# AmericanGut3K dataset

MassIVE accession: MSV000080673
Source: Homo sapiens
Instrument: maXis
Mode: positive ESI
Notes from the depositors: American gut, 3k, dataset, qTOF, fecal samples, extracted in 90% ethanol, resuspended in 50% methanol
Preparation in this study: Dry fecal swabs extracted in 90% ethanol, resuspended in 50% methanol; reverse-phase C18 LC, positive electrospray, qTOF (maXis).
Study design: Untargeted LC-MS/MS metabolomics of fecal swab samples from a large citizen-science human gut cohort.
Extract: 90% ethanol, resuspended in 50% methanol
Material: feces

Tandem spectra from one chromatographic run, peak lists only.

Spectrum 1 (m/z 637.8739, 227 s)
{133.0855, 100.0},{89.0600, 86.4},{177.1119, 63.6}
{254.1425, 33.4},{166.0912, 24.2},{210.1136, 22.5}
{283.1752, 22.5},{144.0741, 19.9},{634.3626, 18.9}
{602.0146, 18.2}

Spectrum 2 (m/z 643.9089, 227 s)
{637.3689, 100.0},{89.0610, 67.8},{133.0866, 65.7}
{643.9154, 43.8},{602.0231, 34.4},{144.0788, 33.0}
{177.1156, 30.8},{637.8719, 28.6},{641.5017, 23.2}
{203.0087, 22.3}

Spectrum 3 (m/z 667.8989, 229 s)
{667.8968, 100.0},{133.0863, 44.1},{665.9188, 40.1}
{665.4189, 30.4},{89.0571, 22.6},{177.1130, 21.8}
{659.8941, 19.5},{659.3729, 18.9},{193.0466, 18.6}
{166.0893, 18.3}

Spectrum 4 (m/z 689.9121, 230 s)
{689.9172, 100.0},{681.9013, 36.2},{133.0843, 34.0}
{682.4032, 29.5},{687.2868, 26.1},{89.0611, 25.5}
{177.1131, 24.6},{622.0266, 21.9},{687.4434, 21.0}
{681.4025, 18.2}

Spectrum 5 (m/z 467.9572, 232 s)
{133.0855, 100.0},{177.1110, 78.6},{89.0584, 41.5}
{215.1276, 38.5},{144.0783, 33.0},{199.1251, 27.9}
{221.1396, 16.2},{188.1086, 15.8},{124.0815, 15.2}
{166.0873, 14.6}

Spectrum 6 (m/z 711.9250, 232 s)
{711.9250, 100.0},{89.0603, 29.6},{703.4195, 25.3}
{709.9415, 23.8},{133.0825, 20.7},{90.0616, 18.2}
{276.1562, 16.4},{703.9045, 16.1},{695.3538, 15.7}
{709.4626, 13.9}

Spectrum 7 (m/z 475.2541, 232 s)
{475.2514, 100.0},{89.0591, 28.7},{133.0849, 23.1}
{177.1103, 20.6},{155.1018, 14.6},{188.1061, 13.5}
{254.1410, 11.5},{124.0807, 8.4},{232.1323, 8.4}
{102.0670, 6.9}

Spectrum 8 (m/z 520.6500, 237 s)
{133.0855, 100.0},{89.0591, 61.4},{177.1126, 60.3}
{146.0932, 32.6},{168.1059, 26.3},{102.0674, 21.3}
{221.1391, 21.1},{124.0793, 20.2},{199.1245, 18.2}
{155.1018, 13.8}

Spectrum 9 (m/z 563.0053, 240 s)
{89.0591, 100.0},{133.0853, 87.0},{144.0763, 28.5}
{177.1129, 21.0},{102.0675, 19.9},{258.1561, 17.5}
{265.1641, 14.8},{216.9559, 13.7},{232.1294, 13.4}
{561.0048, 13.1}

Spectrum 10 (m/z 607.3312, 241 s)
{607.3246, 100.0},{586.9788, 12.2},{578.0287, 9.5}
{182.9644, 7.4},{356.1465, 7.2},{463.7273, 7.2}
{494.1366, 7.0},{409.6779, 6.6},{586.3269, 6.4}
{245.1410, 6.2}

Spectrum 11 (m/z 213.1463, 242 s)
{213.1446, 100.0},{195.1186, 14.6},{93.0723, 14.4}
{149.9367, 10.6},{133.0861, 7.7},{131.9278, 7.4}
{166.1192, 6.2},{99.0531, 5.9},{99.0791, 5.9}
{143.9962, 5.7}

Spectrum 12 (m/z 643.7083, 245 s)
{133.0855, 100.0},{640.9936, 97.8},{584.1749, 87.0}
{632.1562, 84.8},{378.8856, 78.3},{520.1890, 78.3}
{281.1021, 76.1},{354.9484, 76.1},{224.8857, 69.6}
{512.8534, 69.6}

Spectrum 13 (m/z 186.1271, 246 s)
{163.1155, 100.0},{181.1247, 66.6},{186.1274, 33.7}
{145.1047, 23.7},{75.0256, 15.1},{93.0368, 12.7}
{127.0938, 10.5},{107.0554, 9.8},{143.9255, 6.8}
{164.1190, 6.6}

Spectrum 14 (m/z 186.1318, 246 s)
{163.1144, 100.0},{181.1265, 52.0},{145.1025, 30.7}
{75.0263, 20.8},{127.0918, 19.8},{164.1183, 8.6}
{186.1310, 7.8},{107.0531, 6.4},{181.9558, 6.3}
{99.0621, 5.5}

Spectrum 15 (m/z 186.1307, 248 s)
{163.1161, 100.0},{186.1328, 31.5},{181.1261, 30.2}
{75.0257, 12.2},{145.1039, 10.7},{127.0953, 9.6}
{97.9932, 8.6},{181.0918, 8.3},{140.9897, 8.1}
{120.9798, 7.6}

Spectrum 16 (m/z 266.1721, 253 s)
{266.1743, 100.0},{177.1134, 10.7},{185.0747, 10.7}
{113.0600, 9.1},{224.1573, 7.0},{101.0030, 5.4}

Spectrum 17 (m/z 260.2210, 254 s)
{88.0739, 100.0},{239.0139, 43.0},{214.2235, 38.0}
{159.0332, 31.6},{130.9906, 25.3}

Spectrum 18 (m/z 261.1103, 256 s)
{261.1112, 100.0},{116.0334, 6.8},{140.0240, 6.3}
{186.0664, 4.3},{236.9459, 4.0},{178.0712, 3.6}
{259.1137, 3.0},{249.0497, 2.7}

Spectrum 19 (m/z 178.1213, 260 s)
{178.1241, 100.0},{119.0465, 16.9},{97.9914, 8.3}
{105.0610, 6.4},{119.0870, 5.7},{94.0287, 5.3}
{120.0406, 5.3},{155.9777, 5.3},{112.0299, 4.8}
{115.0556, 4.8}

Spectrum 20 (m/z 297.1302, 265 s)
{297.1279, 100.0},{237.1122, 29.7},{95.0866, 13.4}
{203.1451, 10.6},{171.0177, 8.0},{219.0476, 7.8}
{175.0945, 7.5},{215.0215, 7.5},{239.9093, 7.5}
{215.1310, 7.0}

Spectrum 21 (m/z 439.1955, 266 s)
{439.1983, 100.0},{379.1694, 7.8},{299.1841, 5.3}
{380.1759, 5.3},{319.1479, 4.5},{376.1169, 4.5}
{374.8903, 4.4},{256.1490, 4.3},{393.0544, 4.3}
{425.3135, 4.3}

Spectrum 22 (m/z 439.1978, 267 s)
{439.1945, 100.0},{379.1714, 27.1},{437.1881, 16.3}
{380.1722, 9.1},{119.0864, 8.0},{319.1470, 6.6}
{437.1496, 6.3},{161.1389, 6.1},{337.8264, 6.1}
{330.0899, 5.3}

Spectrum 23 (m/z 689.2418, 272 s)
{689.2386, 100.0},{539.9949, 10.2},{574.8526, 8.2}
{142.9377, 6.9},{178.0398, 6.9},{229.9411, 6.9}
{347.8690, 6.7},{678.0061, 6.7},{475.1053, 6.5}
{535.4547, 6.5}

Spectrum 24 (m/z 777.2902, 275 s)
{777.2974, 100.0},{743.8268, 11.8},{386.0939, 11.3}
{773.3344, 9.1},{234.1369, 8.6},{350.2324, 8.6}
{254.1452, 7.8},{360.0865, 7.8},{591.0806, 7.6}
{103.0367, 7.3}

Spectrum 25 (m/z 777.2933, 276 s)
{777.3002, 100.0},{217.9714, 11.0},{441.0624, 10.7}
{157.0981, 10.1},{323.0415, 10.1},{177.1169, 9.8}
{295.2281, 9.8},{468.6550, 9.8},{677.0521, 9.8}
{690.6782, 9.5}

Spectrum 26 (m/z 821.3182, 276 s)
{821.3157, 100.0},{817.3858, 15.8},{386.0931, 13.0}
{193.0506, 12.7},{418.2979, 11.7},{336.0565, 9.4}
{745.9628, 9.1},{89.0603, 8.6},{390.8257, 8.6}
{797.0588, 8.6}

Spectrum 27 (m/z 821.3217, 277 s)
{821.3169, 100.0},{386.0920, 12.1},{744.9120, 10.2}
{243.1227, 9.9},{232.9151, 9.6},{237.0827, 9.6}
{378.9835, 9.6},{653.6656, 9.3},{714.3859, 9.0}
{275.0058, 8.4}

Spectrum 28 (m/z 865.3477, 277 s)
{865.3505, 100.0},{386.0847, 10.9},{702.2950, 10.4}
{862.4069, 10.4},{741.9459, 9.9},{370.9387, 9.4}
{787.3287, 8.5},{861.3842, 8.2},{387.9658, 8.0}
{299.1245, 7.7}

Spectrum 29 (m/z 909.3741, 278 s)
{909.3738, 100.0},{429.1206, 12.9},{905.4028, 11.3}
{193.0491, 10.2},{435.0958, 8.4},{662.7628, 8.1}
{697.2294, 7.3},{733.7488, 7.1},{753.3440, 7.1}
{431.2030, 6.8}

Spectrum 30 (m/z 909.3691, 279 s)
{909.3717, 100.0},{754.5768, 14.8},{386.1011, 13.5}
{221.1593, 13.2},{748.2446, 12.9},{326.7502, 10.6}
{503.2526, 10.6},{596.0001, 10.0},{396.0915, 9.7}
{352.9803, 9.4}

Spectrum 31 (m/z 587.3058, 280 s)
{587.3012, 100.0},{558.0261, 17.6},{394.1938, 13.1}
{287.6815, 11.8},{585.2512, 11.1},{455.2518, 9.6}
{469.9169, 9.6},{455.9903, 9.1},{133.9716, 8.6}
{386.1396, 8.6}

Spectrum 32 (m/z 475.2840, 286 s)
{475.2876, 100.0},{429.2780, 13.3},{118.0828, 9.7}
{461.2089, 8.8},{277.1146, 8.1},{109.0973, 7.6}
{244.9552, 6.9},{335.0954, 6.6},{419.2463, 6.6}
{386.2292, 6.4}

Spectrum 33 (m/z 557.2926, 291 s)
{557.2921, 100.0},{175.1352, 7.2},{387.1974, 5.2}
{215.1326, 4.9},{550.9213, 4.9},{188.1063, 4.7}
{555.2448, 3.8},{89.0584, 3.6},{415.2640, 3.5}
{117.0866, 3.4}

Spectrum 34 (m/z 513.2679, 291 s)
{513.2701, 100.0},{335.1759, 4.9},{292.1710, 4.7}
{434.0280, 4.5},{155.9974, 3.5},{297.1072, 3.5}
{299.1958, 3.5},{380.0251, 3.3},{386.0536, 3.3}
{398.7865, 3.3}

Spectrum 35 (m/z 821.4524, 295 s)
{821.4506, 100.0},{244.1432, 10.4},{361.2072, 9.9}
{789.6722, 9.2},{196.0803, 8.7},{818.4889, 8.7}
{341.1187, 8.5},{390.1510, 8.5},{479.0203, 8.0}
{522.2619, 8.0}

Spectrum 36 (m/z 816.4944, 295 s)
{215.1259, 100.0},{816.4973, 39.9},{259.1576, 18.2}
{293.0689, 12.7},{811.5051, 11.7},{257.0872, 10.4}
{161.0072, 9.7},{192.9422, 8.4},{261.2293, 8.4}
{485.1866, 8.4}

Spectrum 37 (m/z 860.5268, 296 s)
{215.1253, 100.0},{860.5210, 84.9},{734.1486, 15.5}
{133.0855, 14.7},{858.3629, 14.0},{175.0350, 13.6}
{347.2052, 13.2},{721.1896, 13.2},{439.2279, 12.8}
{761.7739, 12.0}

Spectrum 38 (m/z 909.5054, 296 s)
{909.5045, 100.0},{905.5597, 21.0},{215.1293, 17.8}
{216.1327, 15.6},{259.1479, 11.3},{906.5413, 10.0}
{637.1235, 9.7},{141.0661, 8.9},{701.1541, 8.9}
{251.0063, 7.8}

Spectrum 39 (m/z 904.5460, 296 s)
{215.1264, 100.0},{904.5398, 26.4},{547.2610, 15.6}
{476.5397, 11.7},{766.9902, 11.4},{549.1996, 11.1}
{117.0941, 10.7},{478.3075, 10.7},{584.7272, 10.4}
{177.0919, 9.8}

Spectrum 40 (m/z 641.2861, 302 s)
{343.1330, 100.0},{344.1299, 23.6},{215.1279, 14.2}
{361.1405, 14.0},{641.2802, 10.7},{255.0047, 10.1}
{209.0251, 9.9},{185.1321, 9.6},{149.0227, 8.8}
{619.7107, 8.2}

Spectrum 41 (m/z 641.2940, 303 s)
{343.1335, 100.0},{344.1328, 16.2},{393.2064, 8.5}
{89.0601, 6.1},{366.0212, 5.7},{519.0942, 5.6}
{221.1402, 5.4},{513.0385, 5.2},{363.1248, 5.1}
{364.1225, 5.1}

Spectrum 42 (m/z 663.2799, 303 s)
{343.1330, 100.0},{663.2719, 50.8},{391.2008, 15.1}
{344.1370, 13.8},{165.0024, 11.9},{102.0666, 10.6}
{340.1588, 10.6},{561.3762, 10.6},{463.3487, 10.3}
{423.1641, 10.0}

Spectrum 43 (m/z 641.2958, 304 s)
{343.1311, 100.0},{344.1360, 18.4},{345.1350, 18.0}
{146.1001, 8.1},{371.2356, 8.1},{355.1764, 7.7}
{639.3648, 7.2},{393.2071, 7.0},{456.7556, 6.6}
{639.2972, 6.1}

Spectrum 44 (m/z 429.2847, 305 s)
{429.2849, 100.0},{119.0854, 20.5},{403.1357, 15.2}
{427.2178, 12.9},{269.0096, 10.6},{276.9904, 9.6}
{298.1361, 9.6},{241.0924, 8.6},{385.8258, 8.3}
{425.2653, 7.9}

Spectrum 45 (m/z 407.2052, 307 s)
{407.2073, 100.0},{383.1389, 12.1},{97.0626, 11.7}
{92.8778, 9.8},{347.1888, 7.2},{352.9576, 7.0}
{117.0966, 6.8},{116.0723, 6.4},{355.1346, 6.4}
{119.0767, 6.2}

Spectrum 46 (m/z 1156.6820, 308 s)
{1156.6895, 100.0},{443.2379, 30.6},{945.5345, 30.6}
{425.2414, 18.9},{299.1984, 17.6},{187.1519, 15.6}
{669.4170, 15.0},{538.3389, 13.6},{855.9946, 12.3}
{300.1678, 11.6}

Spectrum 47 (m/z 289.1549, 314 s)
{289.1539, 100.0},{155.0144, 9.7},{235.1633, 8.3}
{270.2008, 8.3},{102.0566, 7.6},{224.1224, 7.6}
{271.2252, 6.2},{202.2188, 5.6}

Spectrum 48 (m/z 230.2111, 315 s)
{230.2131, 100.0},{202.2152, 15.6},{212.2038, 11.5}
{203.2208, 4.2},{127.0740, 2.2},{147.9433, 2.1}
{165.0338, 2.1},{91.0573, 1.8},{163.9423, 1.8}
{185.2073, 1.6}

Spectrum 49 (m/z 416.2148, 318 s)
{119.0851, 100.0},{135.0803, 15.7},{120.0889, 15.1}
{416.2190, 5.8},{136.0828, 3.2},{103.0493, 3.1}
{175.1504, 2.5},{133.0653, 2.4},{281.1364, 2.4}
{409.1608, 2.3}

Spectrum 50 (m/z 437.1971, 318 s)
{437.1962, 100.0},{373.1869, 6.2},{258.9964, 5.9}
{425.1625, 5.9},{377.2332, 5.2},{375.1534, 5.0}
{403.1664, 4.9},{413.1877, 4.6},{155.0865, 4.4}
{209.0876, 4.4}

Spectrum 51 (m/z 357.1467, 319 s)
{357.1466, 100.0},{95.0858, 14.2},{207.0767, 10.8}
{340.1880, 10.0},{323.2385, 9.7},{279.2297, 7.1}
{117.0361, 6.8},{332.1837, 6.3},{333.0580, 5.5}
{277.0047, 5.3}

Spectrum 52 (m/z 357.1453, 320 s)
{357.1449, 100.0},{355.2415, 17.6},{332.1961, 13.4}
{226.1322, 9.8},{168.9913, 8.0},{289.2146, 7.3}
{113.0558, 6.5},{267.1806, 6.5},{151.0741, 5.8}
{240.2388, 5.8}

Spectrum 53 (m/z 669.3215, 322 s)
{357.1473, 100.0},{358.1536, 21.8},{375.1577, 15.5}
{359.1533, 6.3},{291.2168, 4.1},{427.2571, 3.9}
{201.1618, 3.7},{391.2004, 3.7},{398.1581, 2.9}
{558.9387, 2.9}

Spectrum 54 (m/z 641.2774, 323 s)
{641.2789, 100.0},{639.3002, 85.0},{581.2673, 24.7}
{579.2818, 24.5},{519.2529, 12.7},{521.2573, 12.1}
{171.1152, 10.8},{259.1667, 10.5},{199.1492, 9.3}
{522.2502, 7.9}

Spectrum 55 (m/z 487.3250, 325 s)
{487.3287, 100.0},{444.1465, 18.9},{175.1508, 15.5}
{357.1505, 14.6},{383.0886, 14.3},{105.0710, 14.0}
{485.2578, 12.7},{249.1879, 11.8},{353.2238, 11.2}
{148.1142, 10.2}

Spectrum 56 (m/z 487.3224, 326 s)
{487.3222, 100.0},{233.1897, 21.2},{413.2549, 18.7}
{247.1736, 16.0},{265.1751, 12.4},{427.1446, 11.6}
{484.2811, 11.3},{341.1441, 10.7},{444.1354, 10.7}
{445.2753, 10.7}

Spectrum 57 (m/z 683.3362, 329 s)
{357.1490, 100.0},{371.1621, 72.3},{681.3024, 25.8}
{372.1607, 21.0},{683.3377, 18.5},{358.1513, 10.8}
{277.1105, 10.2},{389.1757, 9.9},{604.3535, 9.4}
{585.3365, 8.9}

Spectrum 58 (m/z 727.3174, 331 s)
{727.3213, 100.0},{667.2911, 55.1},{725.3390, 44.8}
{131.0875, 16.8},{703.2983, 16.8},{665.3479, 15.3}
{225.1681, 12.8},{136.1232, 11.2},{424.3271, 11.2}
{608.2690, 11.2}

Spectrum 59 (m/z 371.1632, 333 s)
{371.1602, 100.0},{346.2080, 15.8},{135.1160, 8.9}
{77.0075, 8.4},{262.2547, 7.1},{97.0660, 6.7}
{360.0097, 6.7},{284.0077, 6.4},{311.1520, 6.4}
{328.2019, 6.4}

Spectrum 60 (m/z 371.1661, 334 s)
{371.1631, 100.0},{328.2007, 12.2},{162.1212, 10.9}
{164.0586, 10.9},{248.9090, 10.9},{165.1246, 10.5}
{369.3520, 10.5},{172.0131, 9.9},{369.3824, 9.9}
{169.1021, 8.9}

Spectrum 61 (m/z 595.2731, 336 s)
{595.2773, 100.0},{535.2453, 11.9},{475.2282, 8.9}
{173.1348, 7.4},{592.3604, 7.4},{415.2025, 7.3}
{346.1441, 6.5},{592.0010, 6.5},{592.3266, 5.9}
{419.1778, 5.3}

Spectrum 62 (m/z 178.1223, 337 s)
{178.1239, 100.0},{119.0464, 15.9},{159.9490, 9.1}
{91.0548, 7.6}

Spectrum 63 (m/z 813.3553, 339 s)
{813.3555, 100.0},{811.3754, 58.7},{753.3256, 32.3}
{571.2899, 21.6},{251.1787, 18.0},{751.3503, 17.7}
{169.1189, 16.5},{752.3475, 15.0},{691.3375, 13.8}
{696.2107, 12.6}

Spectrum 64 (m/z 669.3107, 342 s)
{669.3144, 100.0},{667.3287, 61.6},{609.2819, 32.2}
{549.2675, 13.3},{287.1993, 7.2},{667.2706, 5.9}
{158.1088, 5.7},{607.3054, 5.3},{610.2864, 5.3}
{429.2168, 5.0}

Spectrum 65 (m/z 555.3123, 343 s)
{555.3125, 100.0},{553.2637, 12.9},{257.1910, 12.8}
{435.2782, 7.9},{202.1250, 6.2},{553.3181, 6.2}
{468.2071, 5.9},{378.2345, 5.5},{407.1479, 4.8}
{191.1330, 4.5}

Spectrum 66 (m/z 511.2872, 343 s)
{511.2896, 100.0},{509.2365, 15.9},{449.2556, 5.7}
{115.0377, 5.1},{109.0995, 4.6},{239.0398, 4.6}
{185.0238, 4.2},{113.0613, 4.0},{450.2522, 4.0}
{509.3274, 3.9}

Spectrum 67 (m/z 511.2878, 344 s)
{511.2899, 100.0},{509.2692, 17.2},{509.2417, 12.8}
{143.0859, 7.1},{419.1756, 6.2},{429.3492, 5.8}
{217.0741, 5.2},{321.2056, 4.9},{177.0772, 4.4}
{197.0184, 4.4}

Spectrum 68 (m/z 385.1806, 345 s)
{385.1780, 100.0},{91.0549, 13.5},{361.2278, 11.7}
{360.2255, 9.7},{383.2818, 9.7},{340.8638, 9.4}
{97.0670, 8.5},{189.1599, 7.3},{230.0000, 7.3}
{383.1737, 6.7}

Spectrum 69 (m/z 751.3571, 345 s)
{751.3533, 100.0},{691.3271, 21.9},{571.2903, 17.2}
{372.1594, 14.7},{397.2235, 9.8},{749.4227, 9.6}
{157.1061, 8.9},{172.1200, 8.9},{749.3685, 8.4}
{749.4792, 8.4}

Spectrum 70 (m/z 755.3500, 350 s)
{755.3439, 100.0},{753.3715, 72.5},{695.3305, 30.0}
{693.3461, 27.3},{575.2919, 13.7},{453.2557, 12.5}
{147.1188, 12.3},{696.3241, 10.6},{635.3227, 9.4}
{706.4779, 8.9}

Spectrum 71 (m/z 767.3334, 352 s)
{767.3422, 100.0},{467.2382, 10.0},{527.2590, 9.4}
{707.3062, 8.2},{647.3217, 7.3},{649.3085, 7.0}
{388.2448, 6.9},{587.2661, 6.7},{221.1372, 5.8}
{124.0825, 5.7}

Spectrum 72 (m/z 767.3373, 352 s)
{767.3428, 100.0},{527.2567, 11.5},{467.2338, 10.0}
{764.3663, 9.9},{709.3593, 9.6},{687.3411, 9.4}
{647.3022, 8.7},{294.8475, 8.1},{707.3379, 7.9}
{624.6999, 7.1}

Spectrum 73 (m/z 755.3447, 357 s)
{753.4954, 100.0},{755.3459, 83.4},{695.3171, 26.4}
{753.3674, 12.3},{696.3228, 11.8},{197.1302, 10.1}
{455.2447, 7.3},{575.2743, 7.2},{575.3149, 7.2}
{636.3085, 7.2}

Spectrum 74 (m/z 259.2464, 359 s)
{230.2488, 100.0},{259.2458, 69.5},{240.2326, 62.8}
{231.2523, 25.4},{241.2370, 9.8},{212.2363, 9.1}
{90.0542, 3.6},{253.0426, 3.5},{118.0898, 2.4}
{184.0606, 2.4}

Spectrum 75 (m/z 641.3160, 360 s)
{641.3231, 100.0},{561.4134, 29.7},{639.3663, 24.1}
{385.1780, 22.1},{521.2826, 20.7},{129.0694, 20.3}
{581.2867, 19.0},{178.1130, 17.9},{582.2898, 17.2}
{614.6663, 16.2}

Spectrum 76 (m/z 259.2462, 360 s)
{230.2473, 100.0},{240.2307, 43.8},{259.2457, 36.2}
{231.2526, 19.7},{212.2413, 12.4},{241.2401, 9.3}
{212.2118, 3.1},{85.1044, 2.6},{141.1167, 2.5}
{193.0394, 2.5}

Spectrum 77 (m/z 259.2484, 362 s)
{230.2483, 100.0},{240.2348, 33.0},{231.2517, 23.4}
{259.2470, 20.4},{212.2378, 9.6},{241.2329, 8.5}
{90.0574, 2.5},{230.2053, 2.3},{86.0612, 2.0}
{213.2393, 1.7}

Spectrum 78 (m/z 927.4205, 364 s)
{927.4254, 100.0},{925.4390, 79.7},{567.2876, 22.7}
{867.4033, 21.1},{507.2870, 15.5},{199.1496, 14.4}
{745.3869, 14.2},{185.1312, 12.8},{685.3882, 11.8}
{807.3770, 11.2}

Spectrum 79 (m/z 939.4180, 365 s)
{939.4247, 100.0},{459.2555, 16.2},{213.1692, 11.5}
{391.7070, 11.5},{700.3096, 11.3},{118.0944, 10.6}
{819.4138, 9.9},{499.3270, 8.9},{699.3295, 8.9}
{879.4582, 8.9}

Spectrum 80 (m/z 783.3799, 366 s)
{783.3818, 100.0},{781.3931, 53.3},{780.3929, 39.0}
{543.2960, 28.5},{723.3483, 26.1},{779.3922, 23.2}
{663.3273, 21.4},{601.3233, 12.7},{385.1751, 12.4}
{719.3431, 12.1}

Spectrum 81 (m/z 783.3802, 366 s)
{781.3999, 100.0},{780.3910, 25.5},{723.3719, 23.3}
{603.3165, 22.8},{663.3376, 21.7},{724.3572, 19.8}
{483.2717, 16.9},{543.2890, 16.1},{274.1941, 15.8}
{661.3488, 15.3}

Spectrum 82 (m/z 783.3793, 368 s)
{783.3776, 100.0},{781.3950, 71.5},{723.3526, 30.3}
{661.3571, 20.4},{721.3849, 19.5},{225.1633, 18.6}
{603.3148, 18.3},{722.3837, 16.5},{601.3344, 14.7}
{780.4100, 14.7}

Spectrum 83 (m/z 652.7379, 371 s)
{652.7318, 100.0},{85.1004, 59.9},{89.0584, 54.7}
{133.0863, 54.3},{177.1165, 54.3},{451.2258, 50.0}
{232.1265, 47.4},{155.0982, 37.9},{298.1704, 36.2}
{311.2084, 35.4}

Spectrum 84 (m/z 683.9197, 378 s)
{683.9124, 100.0},{680.9331, 55.6},{681.4332, 33.2}
{681.9340, 20.3},{89.0596, 15.1},{177.1123, 11.7}
{133.0843, 11.2},{221.1394, 9.8},{672.4180, 9.2}
{247.2061, 7.3}

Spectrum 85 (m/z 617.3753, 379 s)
{617.3708, 100.0},{614.8945, 26.7},{615.3945, 19.9}
{133.0848, 18.8},{89.0597, 16.5},{540.0054, 15.5}
{245.9380, 14.3},{177.1120, 11.7},{477.9897, 11.3}
{393.9716, 10.3}

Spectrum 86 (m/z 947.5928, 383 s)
{947.5914, 100.0},{943.6380, 4.4},{944.5888, 3.8}
{177.1110, 2.6},{419.2291, 2.6},{247.2032, 2.3}
{945.6878, 2.1},{248.2099, 1.9},{833.4369, 1.9}
{861.4861, 1.8}

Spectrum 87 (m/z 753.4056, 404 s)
{753.4121, 100.0},{751.5236, 42.5},{751.4283, 31.2}
{693.3806, 28.3},{694.3962, 24.0},{633.3627, 15.6}
{513.3187, 13.8},{393.2716, 12.4},{573.3463, 11.7}
{750.4075, 11.3}

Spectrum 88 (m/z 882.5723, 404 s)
{882.5771, 100.0},{291.2416, 36.0},{209.1178, 24.2}
{248.2084, 24.2},{821.3863, 21.5},{89.0608, 20.4}
{285.1569, 20.4},{821.4263, 20.4},{371.2440, 19.4}
{873.5344, 19.4}

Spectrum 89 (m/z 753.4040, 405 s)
{753.4011, 100.0},{751.4231, 18.6},{751.5151, 16.4}
{693.3848, 12.4},{633.3620, 7.9},{750.4947, 6.8}
{513.3135, 6.7},{453.3042, 6.6},{573.3359, 6.2}
{750.4060, 6.2}

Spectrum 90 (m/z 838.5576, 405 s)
{838.5493, 100.0},{780.4273, 32.1},{133.0878, 28.3}
{835.4626, 26.8},{247.2080, 25.4},{599.3527, 24.2}
{291.2333, 21.6},{775.4436, 21.3},{87.0430, 19.5}
{779.4236, 18.4}

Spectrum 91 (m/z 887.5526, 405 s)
{883.5892, 100.0},{827.4393, 89.2},{883.5084, 64.6}
{222.1524, 56.9},{199.1594, 53.8},{559.7983, 53.8}
{856.9952, 53.8},{305.2511, 50.8},{185.1288, 49.2}
{244.1277, 49.2}

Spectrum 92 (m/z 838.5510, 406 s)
{838.5535, 100.0},{835.4460, 74.2},{779.4180, 44.0}
{836.4525, 39.3},{719.3953, 36.4},{659.3822, 26.5}
{479.3091, 25.5},{639.3444, 20.0},{720.3890, 19.3}
{657.4039, 18.5}

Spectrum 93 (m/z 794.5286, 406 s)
{794.5169, 100.0},{791.5818, 23.9},{89.0593, 21.8}
{133.0838, 21.4},{336.2637, 20.7},{147.0788, 18.2}
{669.3042, 17.2},{325.2663, 15.4},{291.2327, 14.4}
{792.4539, 13.0}

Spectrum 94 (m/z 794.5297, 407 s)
{794.5239, 100.0},{87.0426, 21.4},{247.2050, 20.7}
{291.2264, 14.9},{790.5877, 12.7},{133.0856, 12.0}
{791.4286, 10.3},{739.0156, 9.1},{341.2482, 8.4}
{662.3420, 8.4}

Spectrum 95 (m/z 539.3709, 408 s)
{89.0585, 100.0},{188.1011, 82.1},{133.0848, 72.9}
{530.3541, 66.1},{166.0925, 57.4},{539.3688, 54.3}
{144.0780, 43.2},{276.1585, 34.0},{127.1513, 30.9}
{289.1691, 25.9}

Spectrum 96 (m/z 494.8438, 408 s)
{435.2727, 100.0},{89.0591, 93.6},{493.3145, 85.5}
{133.0850, 79.5},{155.1014, 58.1},{375.2481, 56.0}
{166.0908, 50.8},{177.1118, 46.4},{124.0797, 44.4}
{395.2270, 44.0}

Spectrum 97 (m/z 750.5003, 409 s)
{750.5079, 100.0},{693.3817, 64.6},{247.2057, 38.4}
{133.0847, 29.0},{89.0587, 27.4},{513.3143, 22.9}
{573.3437, 21.6},{748.4152, 21.6},{633.3609, 21.0}
{747.5573, 19.8}

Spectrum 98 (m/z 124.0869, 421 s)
{124.0861, 100.0},{123.0945, 19.5},{124.0382, 9.3}
{123.8888, 4.7}

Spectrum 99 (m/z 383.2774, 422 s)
{383.2734, 100.0},{309.8139, 9.4},{333.7398, 9.4}
{381.2615, 7.4},{381.3193, 6.6},{230.9867, 5.8}
{321.2374, 5.5},{80.8713, 5.0},{325.2748, 4.4}

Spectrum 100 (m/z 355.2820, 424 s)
{355.2821, 100.0},{331.3037, 19.7},{313.3009, 2.9}
{314.2953, 2.0},{75.0239, 1.9},{76.9905, 1.8}
{208.2218, 1.7},{279.0273, 1.7},{349.3098, 1.7}
{261.1049, 1.6}
